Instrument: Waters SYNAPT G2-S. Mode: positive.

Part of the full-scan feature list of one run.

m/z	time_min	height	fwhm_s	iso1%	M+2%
550.019	4.93	8.6e2	3	-	-
148.003	4.94	8.5e2	2	-	-
492.242	4.94	8.5e2	6	-	-
245.129	4.94	6.3e2	5	-	-
239.123	4.94	8.4e2	1	-	-
268.161	4.95	8.4e2	2	-	-
604.013	4.95	5.9e2	1	-	-
656.022	4.95	5.8e2	2	-	-
550.023	4.95	6.2e2	2	-	-
274.660	4.95	6.4e2	2	-	-
450.013	4.96	1.2e3	13	-	-
710.015	4.96	7.8e2	3	-	-
1193.995	4.96	7.7e2	4	-	-
711.024	4.96	7.3e2	1	-	-
377.145	4.96	7.1e2	1	-	-
480.208	4.96	5.7e2	1	-	-
391.023	4.96	1.0e3	30	-	-
664.007	4.97	6.3e2	9	-	-
447.018	4.97	6.1e2	4	-	-
463.211	4.97	7.3e2	3	-	-
709.017	4.97	6.6e2	6	-	-
268.160	4.99	6.8e2	1	-	-
239.122	4.99	7.4e2	4	-	-
308.686	4.99	7.0e2	6	-	-
479.209	4.99	6.1e2	3	-	-
656.019	5.00	8.3e2	1	-	-
609.014	5.01	8.6e2	3	-	-
245.126	5.01	6.6e2	4	-	-
500.021	5.01	5.7e2	8	-	-
608.011	5.03	7.1e2	13	-	-
227.121	5.04	7.2e2	3	-	-
492.247	5.04	5.7e2	3	-	-
292.116	5.05	6.7e2	4	-	-
505.010	5.07	5.6e2	2	-	-
471.522	5.07	8.4e2	2	-	-
445.021	5.08	8.1e2	5	-	-
274.660	5.09	8.2e2	4	-	-
195.098	5.10	1.0e3	3	-	-
604.017	5.13	6.3e2	3	-	-
716.009	5.13	8.3e2	3	-	-
1193.994	5.13	7.7e2	10	-	-
409.249	5.14	7.0e2	5	-	-
662.013	5.15	6.7e2	3	-	-
709.019	5.15	6.6e2	7	-	-
148.001	5.16	9.2e2	6	-	-
258.095	5.16	6.8e2	10	-	-
503.248	5.16	6.7e2	11	31	-
150.102	5.16	6.1e2	3	-	-
449.218	5.18	5.7e2	1	-	-
361.152	5.18	8.9e2	3	-	-
331.188	5.18	8.1e2	3	-	-
498.019	5.18	6.7e2	3	-	-
239.124	5.19	9.2e2	3	-	-
227.122	5.19	8.7e2	3	-	-
205.147	5.19	1.1e3	8	30	-
477.226	5.22	9.2e2	6	-	-
473.518	5.22	5.9e2	4	-	-
227.124	5.23	5.7e2	3	-	-
182.104	5.23	5.7e2	2	-	-
709.013	5.23	8.1e2	2	-	-
336.028	5.23	6.3e2	3	-	-
315.203	5.24	1.2e3	10	-	-
503.254	5.24	6.1e2	1	-	-
359.136	5.24	9.4e2	9	18	-
716.006	5.25	9.9e2	10	-	-
503.249	5.25	6.9e2	2	-	-
606.014	5.26	7.9e2	8	-	-
308.686	5.26	6.4e2	3	43	-
556.011	5.26	6.1e2	8	-	-
238.626	5.27	9.5e2	1	-	-
1193.997	5.27	7.7e2	3	-	-
130.077	5.27	6.4e2	2	-	-
239.122	5.28	8.8e2	4	-	-
492.240	5.28	8.1e2	5	-	-
1192.000	5.28	6.5e2	3	-	-
710.014	5.28	6.4e2	4	-	-
470.523	5.28	5.7e2	1	-	-
1195.989	5.29	7.7e2	1	-	-
422.203	5.29	7.4e2	5	-	-
603.019	5.29	1.1e3	3	-	-
717.003	5.30	8.9e2	3	34	-
1197.990	5.31	6.0e2	5	-	-
611.006	5.31	6.1e2	8	-	-
198.632	5.31	6.0e2	4	-	-
505.009	5.32	7.4e2	12	-	-
409.250	5.32	6.0e2	4	-	-
360.195	5.32	7.0e2	6	-	-
608.009	5.35	6.3e2	3	-	-
274.662	5.36	7.5e2	6	-	-
550.024	5.36	6.0e2	4	-	-
662.010	5.36	1.1e3	2	-	-
331.188	5.38	8.3e2	2	-	-
472.519	5.38	6.7e2	12	-	-
410.234	5.38	5.7e2	2	-	-
377.145	5.39	6.8e2	5	-	-
347.137	5.39	5.8e2	15	-	-
658.011	5.39	1.1e3	3	-	-
664.004	5.39	7.7e2	5	-	-
165.009	5.39	6.5e2	3	-	-
195.098	5.40	7.9e2	8	-	-
